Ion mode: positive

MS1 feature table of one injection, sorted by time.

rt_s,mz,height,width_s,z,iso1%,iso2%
851,399.301,1.6e1,6,-,-,-
851,355.278,1.5e1,5,-,-,-
852,571.459,4.1e1,7,-,-,-
852,186.978,3.8e1,11,-,-,-
852,578.554,1.6e1,10,-,-,-
852,137.962,1.5e1,11,-,-,-
852,100.958,1.4e1,3,-,-,-
852,464.423,1.3e1,5,-,-,-
852,573.485,1.2e1,5,-,-,-
852,182.964,6.3e1,14,-,-,-
852,634.625,1.5e1,6,-,-,-
852,554.548,1.5e1,5,-,-,-
853,165.982,2.1e1,7,-,-,-
853,450.382,1.7e1,6,-,-,-
853,592.586,1.2e1,5,-,-,-
854,452.418,1.9e1,9,-,-,-
854,154.967,1.8e1,7,-,-,-
854,178.992,1.2e1,15,-,-,-
854,566.564,2.0e1,7,-,-,-
854,538.524,1.9e1,4,-,-,-
854,138.967,1.1e1,4,-,-,-
855,101.070,2.7e1,4,-,-,-
855,311.255,1.7e1,6,-,-,-
855,101.009,1.2e1,4,-,-,-
855,286.911,1.0e1,5,-,-,-
856,615.426,1.7e1,4,-,-,-
856,506.253,1.3e1,4,-,-,-
856,618.584,1.3e1,5,-,-,-
856,145.956,2.4e1,3,-,-,-
856,576.534,2.2e1,5,-,-,-
856,183.962,1.3e1,7,-,-,-
856,385.197,1.1e1,7,-,-,-
857,223.986,3.4e1,5,-,-,-
857,115.961,2.4e1,9,-,-,-
857,454.435,2.3e1,5,-,-,-
857,487.347,2.2e1,5,-,-,-
857,384.204,1.7e1,4,-,-,-
857,560.521,1.3e1,6,-,-,-
857,286.903,1.1e1,7,-,-,-
857,711.450,3.3e1,4,-,-,-
857,610.637,1.3e1,4,-,-,-
858,244.886,1.3e1,5,-,-,-
858,113.962,1.3e1,5,-,-,-
858,101.964,1.1e1,7,-,-,-
858,616.556,1.0e1,3,-,-,-
859,142.987,1.9e1,2,-,-,-
859,644.610,1.2e1,5,-,-,-
860,616.406,3.8e1,4,-,-,-
860,112.513,2.7e1,5,-,-,-
860,536.516,2.1e1,6,-,-,-
860,562.521,2.1e1,5,-,-,-
860,601.417,1.5e1,2,-,-,-
860,101.505,1.3e1,6,-,-,-
860,117.958,1.3e1,5,-,-,-
860,165.989,1.6e1,4,-,-,-
860,442.442,1.0e1,5,-,-,-
860,556.576,9.6e0,7,-,-,-
861,633.400,4.3e1,4,-,-,-
861,539.191,2.6e1,6,-,-,-
861,138.978,1.4e1,6,-,-,-
861,510.516,1.4e1,4,-,-,-
861,590.561,1.3e1,3,-,-,-
861,616.575,1.2e1,6,-,-,-
861,140.949,9.6e0,3,-,-,-
861,566.553,2.1e1,7,-,-,-
861,450.392,1.1e1,5,-,-,-
862,145.953,2.1e1,4,-,-,-
862,506.250,1.8e1,4,-,-,-
862,141.982,4.6e1,5,-,-,-
862,157.078,2.2e1,3,-,-,-
862,270.092,2.2e1,11,-,-,-
862,526.425,1.8e1,7,-,-,-
863,572.483,2.5e1,4,-,-,-
863,101.070,2.4e1,9,-,-,-
863,466.430,2.1e1,5,-,-,-
863,604.574,1.6e1,6,-,-,-
863,101.005,1.3e1,3,-,-,-
863,311.254,2.9e1,7,-,-,-
863,608.598,2.4e1,10,-,-,-
863,578.567,1.7e1,3,-,-,-
863,648.630,1.1e1,7,1,45,-
863,224.986,1.0e1,5,-,-,-
864,676.652,1.3e1,7,-,-,-
864,184.986,6.6e1,10,-,-,-
864,113.014,3.8e1,31,-,-,-
864,245.878,2.7e1,13,-,-,-
864,743.482,1.1e1,7,-,-,-
864,149.016,1.0e1,6,-,-,-
865,588.542,2.0e1,8,-,-,-
865,606.600,2.0e1,6,-,-,-
865,636.630,1.9e1,4,-,-,-
865,454.431,1.4e1,5,-,-,-
865,476.416,1.1e1,5,-,-,-
865,571.470,3.1e1,5,-,-,-
865,539.190,2.7e1,6,-,-,-
865,506.466,2.5e1,8,-,-,-
865,165.981,1.7e1,5,-,-,-
865,538.509,1.6e1,5,-,-,-
865,590.541,1.6e1,3,-,-,-
865,630.568,1.4e1,4,-,-,-
865,545.362,1.4e1,6,-,-,-
866,443.329,2.3e1,8,-,-,-
866,566.554,2.0e1,9,-,-,-
866,552.543,1.9e1,4,-,-,-
866,490.437,1.8e1,9,-,-,-
866,144.982,1.6e1,12,-,-,-
866,619.597,1.0e1,6,-,-,-
866,140.995,4.2e1,9,-,-,-
866,223.982,4.2e1,9,-,-,-
866,137.967,1.8e1,5,-,-,-
866,560.524,1.5e1,3,-,-,-
866,114.016,1.3e1,4,-,-,-
866,465.419,1.1e1,5,-,-,-
866,154.964,1.1e1,4,-,-,-
867,480.449,2.8e1,10,-,-,-
867,548.512,2.0e1,5,-,-,-
867,650.655,1.6e1,6,-,-,-
867,602.537,1.3e1,4,-,-,-
867,101.502,9.8e0,3,-,-,-
867,534.510,1.6e1,5,-,-,-
868,100.011,2.8e1,10,-,-,-
868,604.572,2.1e1,4,-,-,-
868,456.451,1.5e1,5,-,-,-
869,138.974,2.1e1,5,-,-,-
869,743.490,1.2e1,6,-,-,-
869,448.243,2.3e1,4,-,-,-
869,241.886,1.9e1,5,-,-,-
869,509.491,1.3e1,4,-,-,-
870,502.416,1.4e1,5,-,-,-
870,466.257,2.5e1,10,-,-,-
870,495.473,1.3e1,3,-,-,-
870,479.434,1.1e1,5,-,-,-
870,611.624,9.1e0,7,-,-,-
871,594.583,2.8e1,3,-,-,-
871,524.512,1.9e1,6,-,-,-
871,558.501,1.4e1,4,-,-,-
871,539.175,2.9e1,4,-,-,-
871,622.606,2.3e1,9,-,-,-
871,765.458,1.6e1,3,-,-,-
871,526.530,1.5e1,6,-,-,-
872,528.483,1.1e1,5,-,-,-
872,621.614,9.6e0,3,-,-,-
873,468.449,2.3e1,3,-,-,-
873,448.253,2.3e1,13,-,-,-
873,588.524,1.5e1,7,-,-,-
873,702.686,1.1e1,5,-,-,-
873,101.070,2.6e1,4,-,-,-
873,110.016,2.2e1,6,-,-,-
873,592.586,1.8e1,3,-,-,-
873,101.010,1.7e1,16,-,-,-
873,516.447,1.4e1,5,-,-,-
873,656.618,1.1e1,6,-,-,-
873,338.336,1.1e1,5,-,-,-
874,245.878,2.7e1,13,-,-,-
874,622.614,2.1e1,4,-,-,-
874,602.543,1.5e1,7,-,-,-
874,600.562,1.1e1,4,-,-,-
874,341.263,1.0e1,5,-,-,-
874,568.571,1.7e1,8,1,53,-
874,442.446,1.3e1,6,-,-,-
874,100.959,1.1e1,9,-,-,-
874,639.666,1.0e1,4,-,-,-
875,538.540,2.2e1,4,-,-,-
875,478.432,2.0e1,4,-,-,-
875,101.506,1.6e1,14,-,-,-
875,537.532,1.2e1,5,-,-,-
875,581.559,9.1e0,5,-,-,-
876,508.482,3.2e1,8,-,-,-
876,490.434,1.5e1,5,-,-,-
876,674.647,1.4e1,5,-,-,-
876,145.955,3.1e1,12,-,-,-
876,113.963,1.7e1,6,-,-,-
876,286.899,1.2e1,3,-,-,-
877,620.610,2.4e1,7,-,-,-
877,660.618,1.4e1,4,-,-,-
877,551.521,1.2e1,4,-,-,-
877,146.982,1.1e1,5,-,-,-
877,100.010,2.1e1,5,-,-,-
877,138.974,2.1e1,8,-,-,-
877,457.313,1.6e1,3,-,-,-
877,549.515,1.1e1,10,-,-,-
878,552.532,3.5e1,7,-,-,-
878,480.454,3.3e1,9,-,-,-
878,448.253,2.3e1,13,-,-,-
878,604.579,2.2e1,8,-,-,-
878,635.631,1.5e1,8,-,-,-
878,536.503,2.5e1,4,-,-,-
878,513.514,1.2e1,5,-,-,-
879,223.985,4.2e1,5,-,-,-
879,507.267,2.7e1,8,-,-,-
879,510.492,2.3e1,9,-,-,-
879,165.983,1.8e1,5,-,-,-
879,498.481,1.4e1,4,-,-,-
879,142.991,2.4e1,4,-,-,-
879,541.195,2.0e1,6,-,-,-
879,573.503,1.2e1,7,-,-,-
879,100.954,1.0e1,6,-,-,-
880,630.606,1.4e1,4,-,-,-
880,483.262,1.0e1,5,-,-,-
880,519.471,1.6e1,7,-,-,-
880,561.492,9.2e0,3,-,-,-
881,468.435,3.0e1,5,-,-,-
881,520.473,3.0e1,4,-,-,-
881,157.081,2.7e1,7,-,-,-
881,596.601,2.4e1,11,-,-,-
881,313.274,2.2e1,7,-,-,-
881,619.585,1.5e1,3,-,-,-
881,658.625,1.5e1,4,-,-,-
881,637.295,6.1e1,5,-,-,-
881,564.543,3.8e1,9,-,-,-
881,311.255,3.2e1,20,-,-,-
881,532.481,2.5e1,8,-,-,-
881,137.964,1.4e1,9,-,-,-
881,313.903,1.3e1,4,-,-,-
882,571.465,3.4e1,12,-,-,-
882,765.456,2.5e1,6,-,-,-
882,540.544,2.4e1,8,-,-,-
882,544.480,1.5e1,4,-,-,-
882,654.597,1.3e1,5,-,-,-
882,511.491,1.2e1,8,-,-,-
883,520.480,3.8e1,3,-,-,-
883,568.575,2.2e1,6,-,-,-
883,642.601,2.0e1,4,-,-,-
883,583.594,1.5e1,6,-,-,-
883,284.906,1.5e1,4,-,-,-
883,186.973,3.1e1,3,-,-,-
883,690.659,1.6e1,4,-,-,-
883,567.557,1.4e1,4,-,-,-
883,647.635,1.3e1,4,-,-,-
883,584.502,1.1e1,5,-,-,-
884,536.519,3.0e1,3,-,-,-
884,614.556,1.7e1,3,-,-,-
884,674.640,1.3e1,4,-,-,-
884,270.091,1.8e1,5,-,-,-
884,530.479,1.7e1,5,-,-,-
884,628.583,1.7e1,6,-,-,-
884,117.956,1.3e1,2,-,-,-
885,494.467,3.7e1,8,-,-,-
885,138.972,1.8e1,3,-,-,-
885,672.635,1.7e1,6,-,-,-
885,542.483,1.7e1,4,-,-,-
885,270.097,1.5e1,5,-,-,-
885,617.580,1.0e1,4,-,-,-
885,490.429,1.7e1,4,-,-,-
885,758.556,1.5e1,2,-,-,-
885,355.280,1.3e1,5,-,-,-
886,576.539,3.2e1,12,-,-,-
886,538.517,2.9e1,4,-,-,-
886,624.623,2.2e1,3,-,-,-
886,481.457,1.7e1,10,-,-,-
886,561.507,1.1e1,5,-,-,-
886,491.447,1.0e1,4,-,-,-
886,645.592,9.1e0,4,-,-,-
886,592.584,3.2e1,9,-,-,-
886,440.426,1.5e1,3,-,-,-
886,570.503,1.1e1,2,-,-,-
887,245.877,2.8e1,3,1,21,-
887,634.620,2.2e1,2,-,-,-
887,660.634,1.9e1,7,-,-,-
887,593.556,1.6e1,4,-,-,-
887,113.966,1.1e1,3,-,-,-
887,466.251,1.8e1,9,-,-,-
887,521.473,1.8e1,3,-,-,-
887,549.522,1.6e1,8,-,-,-
887,612.547,1.2e1,6,-,-,-
887,101.962,1.1e1,6,-,-,-
888,480.450,3.9e1,5,-,-,-
888,606.584,3.6e1,9,-,-,-
888,563.521,1.8e1,3,-,-,-
888,551.526,1.8e1,4,-,-,-
888,101.068,3.4e1,16,-,-,-
888,592.572,3.4e1,4,-,-,-
888,572.490,2.9e1,10,-,-,-
888,596.601,2.4e1,5,-,-,-
888,495.462,2.0e1,7,-,-,-
888,565.553,1.7e1,4,-,-,-
889,223.984,4.2e1,4,-,-,-
889,532.481,3.0e1,5,-,-,-
889,574.538,2.9e1,7,-,-,-
889,138.977,1.9e1,4,-,-,-
889,544.486,1.8e1,7,-,-,-
889,678.664,2.1e1,5,-,-,-
889,644.608,2.0e1,4,-,-,-
890,186.979,4.3e1,6,-,-,-
890,483.455,1.7e1,6,-,-,-
890,589.551,1.5e1,3,-,-,-
890,609.602,1.4e1,3,-,-,-
890,154.970,1.3e1,4,-,-,-
890,494.472,3.8e1,4,-,-,-
890,526.528,2.6e1,13,-,-,-
890,600.536,2.2e1,6,-,-,-
890,478.439,1.9e1,5,-,-,-
891,490.429,2.3e1,4,-,-,-
891,502.382,1.1e1,5,-,-,-
891,687.652,1.1e1,5,-,-,-
891,467.441,1.0e1,7,-,-,-
891,223.988,4.4e1,13,-,-,-
891,284.908,2.4e1,7,-,-,-
891,530.460,2.2e1,5,-,-,-
891,621.601,2.0e1,4,-,-,-
891,628.575,1.8e1,3,-,-,-
891,545.476,1.1e1,4,-,-,-
892,468.446,3.6e1,7,-,-,-
892,618.598,3.0e1,7,-,-,-
892,630.590,2.9e1,3,1,59,-
892,157.081,2.8e1,7,-,-,-
892,576.533,2.8e1,5,-,-,-
892,579.555,1.7e1,8,-,-,-
892,476.423,1.4e1,7,-,-,-
892,691.468,1.0e1,4,-,-,-
892,355.274,1.0e1,4,-,-,-
892,564.547,3.6e1,4,-,-,-
892,634.627,3.0e1,4,-,-,-
892,596.601,3.0e1,5,1,48,-
892,656.598,1.8e1,3,-,-,-
893,282.281,3.6e1,3,-,-,-
893,658.630,2.1e1,4,-,-,-
893,666.681,2.0e1,7,-,-,-
893,165.984,1.9e1,3,-,-,-
894,566.558,4.8e1,8,1,34,-
894,550.520,4.1e1,4,-,-,-
894,468.454,3.1e1,6,-,-,-
894,547.493,2.0e1,3,-,-,-
894,114.014,1.7e1,7,-,-,-
894,684.615,1.2e1,5,-,-,-
894,562.526,3.9e1,4,-,-,-
894,492.450,3.4e1,11,-,-,-
894,518.472,3.2e1,7,-,-,-
894,581.572,1.7e1,4,-,-,-
894,647.616,1.5e1,5,-,-,-
894,256.913,1.3e1,3,-,-,-
894,673.640,9.1e0,5,-,-,-
895,538.527,4.2e1,7,-,-,-
895,284.913,2.8e1,4,-,-,-
895,110.014,1.8e1,5,-,-,-
895,611.619,1.1e1,4,-,-,-
895,619.415,9.6e0,3,-,-,-
895,594.593,4.4e1,8,-,-,-
895,496.480,4.4e1,5,-,-,-
895,523.505,2.4e1,9,-,-,-
895,652.658,1.6e1,5,-,-,-
895,674.649,1.5e1,5,-,-,-
895,589.546,1.5e1,3,-,-,-
895,114.012,1.3e1,4,-,-,-
895,499.506,1.2e1,5,-,-,-
896,634.612,3.5e1,5,-,-,-
896,241.881,2.6e1,5,-,-,-
896,563.524,2.1e1,4,-,-,-
896,158.959,1.4e1,6,-,-,-
896,427.244,1.4e1,5,-,-,-
896,714.671,1.0e1,4,-,-,-
896,479.433,9.1e0,4,-,-,-
896,145.956,4.4e1,10,-,-,-
896,578.558,4.3e1,9,-,-,-
896,560.510,3.9e1,12,-,-,-
896,765.467,2.1e1,4,-,-,-
896,507.465,2.0e1,7,-,-,-
896,140.954,1.2e1,6,-,-,-
897,590.560,3.6e1,4,-,-,-
897,526.529,3.2e1,3,-,-,-
897,507.270,3.0e1,6,-,-,-
897,620.616,3.6e1,3,-,-,-
897,582.589,3.2e1,4,-,-,-
897,537.520,2.9e1,4,-,-,-
897,551.521,1.7e1,5,-,-,-
897,743.486,1.7e1,5,-,-,-
897,486.496,1.0e1,10,-,-,-
897,640.559,9.1e0,4,-,-,-
898,508.482,5.6e1,13,1,40,-
898,482.469,4.6e1,9,-,-,-
898,532.482,4.2e1,13,-,-,-
898,512.511,3.4e1,4,-,-,-
898,553.538,2.5e1,6,-,-,-
898,603.560,2.1e1,8,-,-,-
898,399.305,1.2e1,5,-,-,-
898,223.991,5.4e1,9,-,-,-
898,144.979,3.2e1,5,-,-,-
898,558.488,2.8e1,11,-,-,-
898,504.445,2.5e1,4,-,-,-
899,574.531,3.5e1,3,-,-,-
899,660.640,2.8e1,3,-,-,-
899,595.581,2.1e1,3,-,-,-
899,505.254,2.1e1,5,-,-,-
899,117.960,1.6e1,8,-,-,-
899,141.983,6.4e1,13,-,-,-
899,637.621,1.4e1,4,-,-,-
899,125.971,1.2e1,7,-,-,-
899,541.198,1.1e1,6,-,-,-
900,506.465,4.6e1,27,-,-,-
900,618.599,3.4e1,6,-,-,-
900,577.547,2.6e1,3,-,-,-
900,101.965,1.3e1,9,-,-,-
900,506.264,1.2e1,6,-,-,-
900,534.502,5.3e1,5,-,-,-
900,554.549,4.6e1,6,1,37,-
900,546.488,3.3e1,7,-,-,-
900,647.636,1.8e1,4,-,-,-
900,627.596,1.6e1,5,-,-,-
900,100.955,1.6e1,8,-,-,-
901,493.451,1.6e1,4,-,-,-
